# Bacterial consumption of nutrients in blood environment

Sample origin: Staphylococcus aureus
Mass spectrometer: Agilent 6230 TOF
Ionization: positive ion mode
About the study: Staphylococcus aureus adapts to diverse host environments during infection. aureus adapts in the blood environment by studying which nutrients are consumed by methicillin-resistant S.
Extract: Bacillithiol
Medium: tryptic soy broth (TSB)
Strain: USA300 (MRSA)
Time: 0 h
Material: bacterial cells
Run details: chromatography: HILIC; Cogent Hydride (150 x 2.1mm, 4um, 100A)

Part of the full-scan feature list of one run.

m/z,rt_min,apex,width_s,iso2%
177.140,5.89,7.1e3,17,-
689.214,5.90,2.1e4,14,-
554.381,5.90,1.1e4,87,-
248.240,5.90,1.0e4,24,-
187.227,5.90,9.6e3,293,-
358.252,5.90,8.5e3,9,-
574.462,5.90,7.7e3,30,-
269.114,5.92,1.5e4,13,-
248.069,5.92,1.0e4,13,-
814.283,5.92,8.8e3,7,-
881.362,5.94,1.2e4,18,-
546.403,5.94,7.1e3,35,-
439.385,5.95,9.4e3,58,-
553.376,5.97,2.4e4,129,-
424.366,5.97,1.2e4,22,-
458.368,5.97,1.0e4,6,-
300.211,5.99,9.7e3,50,-
388.264,5.99,8.7e3,44,-
104.056,6.00,1.8e4,10,-
168.124,6.00,1.4e4,39,-
322.196,6.00,1.3e4,37,-
468.393,6.00,1.1e4,72,-
490.232,6.00,1.1e4,12,-
293.179,6.00,8.5e3,13,-
418.265,6.00,7.3e3,33,-
372.269,6.00,7.1e3,16,-
272.261,6.02,1.3e4,6,-
133.032,6.02,1.2e4,15,-
538.539,6.02,1.0e4,36,-
339.210,6.04,1.8e4,34,-
245.191,6.04,1.5e4,14,-
794.559,6.04,1.3e4,13,-
212.142,6.04,9.0e3,8,-
795.546,6.04,8.3e3,21,-
294.160,6.05,3.3e4,7,-
646.510,6.05,2.9e4,10,-
192.161,6.05,2.5e4,19,-
590.412,6.05,1.8e4,14,-
245.188,6.05,1.7e4,11,-
498.252,6.05,1.6e4,13,-
116.064,6.05,8.9e3,16,-
514.280,6.05,8.1e3,11,-
536.294,6.05,7.5e3,34,-
515.444,6.05,7.4e3,7,-
565.565,6.05,7.3e3,6,-
517.403,6.05,7.1e3,5,-
339.083,6.07,3.3e4,18,-
233.055,6.07,3.2e4,22,-
410.193,6.07,2.4e4,35,-
56.049,6.07,2.1e4,15,-
211.075,6.07,2.0e4,8,-
355.123,6.07,1.9e4,37,-
228.098,6.07,1.9e4,8,-
492.277,6.07,1.8e4,8,-
662.469,6.07,1.6e4,7,-
636.598,6.07,1.4e4,16,-
344.246,6.07,1.3e4,6,-
810.520,6.07,1.1e4,8,-
647.578,6.07,1.1e4,16,-
732.106,6.07,1.0e4,13,-
220.155,6.07,9.4e3,16,-
480.238,6.07,8.7e3,13,-
505.315,6.07,7.9e3,7,-
668.635,6.07,7.7e3,5,-
598.294,6.07,7.7e3,14,-
625.607,6.09,1.7e4,12,-
530.099,6.09,1.5e4,11,-
250.073,6.09,1.4e4,21,-
606.362,6.09,1.4e4,11,-
721.114,6.09,1.3e4,12,-
614.613,6.09,1.1e4,12,-
524.382,6.09,1.1e4,206,-
188.018,6.09,8.4e3,5,-
710.125,6.09,8.2e3,10,-
514.268,6.09,7.9e3,7,-
306.118,6.10,3.1e4,9,-
541.091,6.10,1.3e4,13,-
816.624,6.10,9.4e3,18,-
365.187,6.10,8.5e3,12,-
460.300,6.10,7.1e3,19,-
596.043,6.12,2.8e4,22,-
884.586,6.12,2.6e4,22,-
238.110,6.12,2.2e4,15,-
491.290,6.12,1.5e4,21,-
743.095,6.12,1.5e4,18,-
513.273,6.12,1.2e4,15,-
334.190,6.12,1.0e4,13,-
575.065,6.12,1.0e4,19,-
376.229,6.12,9.1e3,13,-
69.066,6.12,8.8e3,8,-
219.120,6.14,1.5e4,19,-
458.374,6.14,1.2e4,27,-
481.272,6.14,1.2e4,20,-
449.255,6.14,7.3e3,15,-
470.374,6.14,7.2e3,19,-
475.285,6.15,8.3e3,5,-
644.556,6.15,8.2e3,18,-
416.238,6.17,2.3e4,5,-
765.077,6.17,2.0e4,22,-
374.226,6.19,2.2e4,20,-
166.100,6.20,1.3e4,26,-
666.688,6.20,1.2e4,57,-
846.570,6.20,8.8e3,10,-
956.093,6.20,7.4e3,20,-
474.279,6.22,2.5e4,16,-
787.059,6.22,1.5e4,22,-
542.221,6.22,1.0e4,17,-
286.273,6.22,9.5e3,9,-
588.462,6.24,2.6e4,20,-
182.192,6.24,1.4e4,20,-
125.070,6.24,8.1e3,15,-
279.215,6.24,7.4e3,11,-
221.128,6.24,7.2e3,12,-
598.282,6.24,7.1e3,14,-
369.255,6.25,2.0e4,6,-
312.232,6.25,8.8e3,24,-
520.435,6.25,7.9e3,20,-
239.228,6.27,3.5e4,17,-
249.986,6.27,1.3e4,8,-
241.225,6.27,1.1e4,23,-
175.125,6.27,1.1e4,4,-
356.287,6.27,9.7e3,22,-
271.968,6.27,8.8e3,8,-
527.431,6.27,8.4e3,23,-
297.286,6.27,8.3e3,9,-
497.266,6.27,8.0e3,31,-
452.232,6.29,2.4e4,9,-
295.290,6.29,2.1e4,13,-
478.305,6.29,1.4e4,63,-
80.048,6.29,1.3e4,112,-
476.321,6.29,9.9e3,18,-
575.416,6.29,8.0e3,10,-
180.018,6.29,7.3e3,17,-
257.181,6.29,7.0e3,9,-
265.096,6.30,1.5e4,8,-
322.193,6.30,1.1e4,33,-
501.376,6.30,7.4e3,19,-
187.145,6.32,2.2e4,25,-
130.073,6.32,1.5e4,6,-
400.310,6.32,1.4e4,17,-
369.290,6.32,1.3e4,11,-
402.342,6.32,8.4e3,16,-
422.297,6.32,8.1e3,10,-
235.141,6.32,7.8e3,28,-
81.987,6.32,7.3e3,26,-
98.073,6.32,7.2e3,18,-
260.261,6.34,9.0e3,18,-
163.002,6.34,8.1e3,21,-
256.177,6.35,2.7e4,95,-
473.345,6.35,1.1e4,46,-
155.066,6.35,1.1e4,42,-
658.512,6.35,1.0e4,35,-
882.340,6.35,8.0e3,26,-
587.551,6.37,1.9e4,27,-
424.358,6.37,1.2e4,6,-
349.181,6.37,1.0e4,18,-
497.245,6.37,9.3e3,7,-
311.166,6.37,8.4e3,11,-
135.116,6.37,8.1e3,35,-
273.188,6.39,3.2e4,17,-
55.053,6.39,2.8e4,15,-
197.121,6.39,2.1e4,23,-
133.132,6.39,1.8e4,13,-
824.224,6.39,1.7e4,314,-
80.947,6.39,1.5e4,28,-
444.341,6.39,1.3e4,37,-
481.284,6.39,8.7e3,18,-
121.974,6.39,7.9e3,20,-
441.265,6.39,7.2e3,9,-
351.193,6.39,7.0e3,13,-
152.071,6.40,2.5e4,29,-
269.114,6.40,1.7e4,9,-
561.235,6.40,1.7e4,351,-
190.047,6.40,1.7e4,18,-
881.359,6.40,1.4e4,27,-
430.165,6.40,1.1e4,13,-
244.210,6.40,8.1e3,7,-
279.215,6.40,8.0e3,11,-
334.240,6.40,7.4e3,8,-
408.324,6.42,2.0e4,18,-
250.180,6.42,1.5e4,10,-
320.256,6.42,8.0e3,17,-
183.094,6.44,2.2e4,16,-
250.183,6.44,1.6e4,19,-
881.278,6.44,1.6e4,27,-
476.327,6.44,8.1e3,9,-
185.161,6.44,7.7e3,23,-
108.079,6.45,1.7e4,129,-
74.061,6.45,1.3e4,7,-
507.225,6.45,1.2e4,54,-
770.157,6.45,1.2e4,301,-
250.223,6.45,9.7e3,11,-
125.065,6.45,9.5e3,14,-
142.112,6.45,7.2e3,5,-
381.206,6.45,7.2e3,65,-
233.057,6.45,7.1e3,10,-
355.284,6.47,3.5e4,26,-
539.395,6.47,2.2e4,18,-
295.155,6.47,1.4e4,24,-
826.219,6.47,1.4e4,312,-
413.306,6.47,1.4e4,21,-
141.091,6.47,1.2e4,60,-
339.203,6.47,1.0e4,15,-
588.548,6.47,1.0e4,12,-
352.246,6.47,9.2e3,9,-
422.302,6.47,8.3e3,5,-
458.072,6.47,7.9e3,17,-
334.234,6.47,7.8e3,4,-
252.090,6.47,7.7e3,10,-
164.088,6.49,3.4e4,6,-
190.134,6.49,1.9e4,5,-
879.282,6.49,1.6e4,330,-
341.259,6.49,1.6e4,13,-
196.125,6.49,1.5e4,8,-
342.247,6.49,1.5e4,7,-
619.429,6.49,1.4e4,20,-
217.148,6.49,1.3e4,5,-
475.105,6.49,1.3e4,24,-
169.089,6.49,1.3e4,20,-
827.214,6.49,1.2e4,303,-
110.060,6.49,1.1e4,31,-
421.240,6.49,1.1e4,30,-
388.262,6.49,8.3e3,37,-
211.074,6.50,2.4e4,7,-
360.982,6.50,2.4e4,24,-
823.300,6.50,2.1e4,72,-
435.205,6.50,1.8e4,301,-
419.041,6.50,1.4e4,21,-
456.075,6.50,1.2e4,23,-
458.365,6.50,1.1e4,16,-
222.126,6.50,9.5e3,17,-
428.294,6.50,9.3e3,10,-
677.339,6.50,7.7e3,221,-
260.165,6.50,7.6e3,7,-
427.296,6.52,3.3e4,11,-
181.105,6.52,2.8e4,25,-
203.141,6.52,2.4e4,12,-
92.070,6.52,1.9e4,134,-
133.960,6.52,1.8e4,12,-
400.300,6.52,1.4e4,10,-
243.133,6.52,1.2e4,9,-
244.217,6.52,1.2e4,5,-
447.341,6.52,1.1e4,10,-
321.135,6.52,1.1e4,7,-
522.319,6.52,9.9e3,24,-
389.141,6.52,9.4e3,18,-
726.463,6.52,9.3e3,21,-
359.246,6.52,8.6e3,9,-
685.435,6.52,8.1e3,18,-
202.217,6.52,8.0e3,27,-
565.359,6.52,7.3e3,16,-
288.195,6.54,3.2e4,11,-
247.133,6.54,3.1e4,10,-
479.273,6.54,2.4e4,11,-
358.261,6.54,2.3e4,30,-
433.320,6.54,2.1e4,8,-
426.313,6.54,1.6e4,10,-
144.174,6.54,1.3e4,15,-
879.637,6.54,1.2e4,11,-
440.328,6.54,8.6e3,7,-
452.395,6.54,8.3e3,29,-
826.579,6.54,7.9e3,5,-
239.135,6.54,7.6e3,9,-
202.061,6.54,7.1e3,5,-
328.227,6.55,3.4e4,10,-
328.287,6.55,2.7e4,22,-
851.611,6.55,2.5e4,9,-
837.596,6.55,2.4e4,9,-
449.273,6.55,2.0e4,7,-
887.608,6.55,1.9e4,10,-
332.217,6.55,1.8e4,12,-
310.197,6.55,1.7e4,9,-
893.652,6.55,1.5e4,10,-
85.078,6.55,1.4e4,22,-
248.068,6.55,1.4e4,12,-
419.302,6.55,1.3e4,11,-
873.594,6.55,1.2e4,8,-
490.230,6.55,1.2e4,9,-
909.595,6.55,7.9e3,6,-
717.346,6.55,7.9e3,335,-
816.619,6.55,7.6e3,14,-
76.039,6.57,3.4e4,8,-
443.391,6.57,2.3e4,4,-
215.141,6.57,1.9e4,8,-
186.117,6.57,1.6e4,5,-
823.577,6.57,1.6e4,10,-
722.504,6.57,1.4e4,26,-
167.085,6.57,1.3e4,8,-
859.577,6.57,1.1e4,8,-
349.185,6.57,1.1e4,10,-
518.352,6.57,1.0e4,16,-
906.654,6.57,1.0e4,4,-
329.219,6.57,8.0e3,8,-
175.113,6.59,3.3e4,11,-
147.104,6.59,3.1e4,6,-
928.635,6.59,2.3e4,7,-
407.231,6.59,2.2e4,7,-
112.050,6.59,2.1e4,11,-
61.055,6.59,2.1e4,6,-
219.137,6.59,1.8e4,9,-
298.203,6.59,1.5e4,10,-
914.620,6.59,1.3e4,6,-
177.090,6.59,1.2e4,11,-
900.605,6.59,1.0e4,4,-
604.302,6.59,9.6e3,6,-
202.179,6.59,8.5e3,6,-
845.563,6.59,7.5e3,5,-
266.081,6.60,1.6e4,9,-
580.318,6.60,1.6e4,21,-
429.218,6.60,1.4e4,7,-
269.118,6.60,1.2e4,4,-
344.217,6.60,1.1e4,4,-
322.197,6.60,1.1e4,11,-
524.402,6.60,1.0e4,5,-
822.557,6.60,8.4e3,6,-
177.027,6.60,8.1e3,4,-
175.059,6.62,3.6e4,7,-
242.229,6.62,1.5e4,7,-
154.120,6.62,1.1e4,12,-
480.393,6.62,1.0e4,7,-
142.103,6.62,9.7e3,9,-
530.304,6.62,7.8e3,5,-
136.109,6.64,3.7e4,7,-
240.156,6.64,1.6e4,10,-
260.174,6.64,1.5e4,6,-
271.160,6.64,1.5e4,8,-
283.214,6.64,1.4e4,7,-
348.187,6.64,1.2e4,6,-
126.068,6.64,1.1e4,9,-
231.164,6.64,1.1e4,4,-
159.109,6.64,8.3e3,8,-
195.120,6.65,3.6e4,8,-
300.208,6.65,3.5e4,7,-
141.136,6.65,3.2e4,7,-
280.222,6.65,2.1e4,6,-
192.173,6.65,1.9e4,6,-
269.999,6.65,1.8e4,6,-
236.095,6.65,1.7e4,6,-
435.218,6.65,1.1e4,5,-
127.100,6.65,1.0e4,9,-
450.417,6.65,1.0e4,8,-
304.183,6.65,1.0e4,9,-
346.234,6.65,9.4e3,11,-
158.045,6.65,9.2e3,6,-
533.393,6.65,8.6e3,19,-
792.553,6.65,7.7e3,5,-
202.010,6.65,7.1e3,4,-
241.145,6.67,3.0e4,6,-
209.155,6.67,2.9e4,9,-
307.169,6.67,2.5e4,6,-
808.606,6.67,1.7e4,4,-
166.122,6.67,1.7e4,4,-
337.180,6.67,1.7e4,6,-
434.260,6.67,1.5e4,8,-
206.159,6.67,1.4e4,7,-
202.137,6.67,1.4e4,6,-
224.179,6.67,1.4e4,6,-
337.986,6.67,1.1e4,5,-
97.075,6.67,1.0e4,11,-
405.974,6.67,9.7e3,6,-
244.265,6.67,7.8e3,6,-
466.335,6.67,7.3e3,58,-
102.079,6.69,3.2e4,4,-
422.232,6.69,1.8e4,79,-
155.153,6.69,1.7e4,5,-
717.471,6.69,1.3e4,15,-
473.960,6.69,9.4e3,10,-
170.116,6.69,7.4e3,5,-
1001.372,6.69,7.1e3,261,-
261.178,6.70,2.2e4,7,-
128.142,6.70,2.2e4,7,-
135.094,6.70,1.6e4,12,-
137.108,6.70,1.6e4,11,-
55.029,6.72,2.8e4,16,-
540.319,6.72,1.2e4,12,-
400.314,6.74,1.3e4,89,-
413.318,6.74,1.1e4,27,-
444.340,6.74,1.0e4,268,-
540.214,6.75,9.9e3,13,-
472.906,6.75,8.6e3,96,-
370.157,6.75,7.2e3,4,-
540.893,6.77,1.3e4,134,-
269.111,6.79,1.0e4,23,-
355.286,6.80,2.7e4,85,-
138.090,6.80,2.2e4,9,-
341.268,6.80,9.9e3,84,-
273.170,6.80,9.2e3,74,-
369.284,6.80,7.3e3,19,-
73.076,6.82,1.1e4,26,-
86.096,6.82,1.0e4,13,-
587.551,6.82,7.5e3,78,-
147.077,6.85,1.6e4,39,-
181.141,6.85,1.0e4,61,-
108.080,6.87,2.4e4,35,-
80.049,6.87,2.2e4,12,-
608.880,6.87,1.5e4,133,-
322.193,6.87,8.3e3,9,-
517.372,6.92,8.8e3,189,-
619.439,6.94,1.2e4,98,-
216.198,6.95,7.9e3,73,-
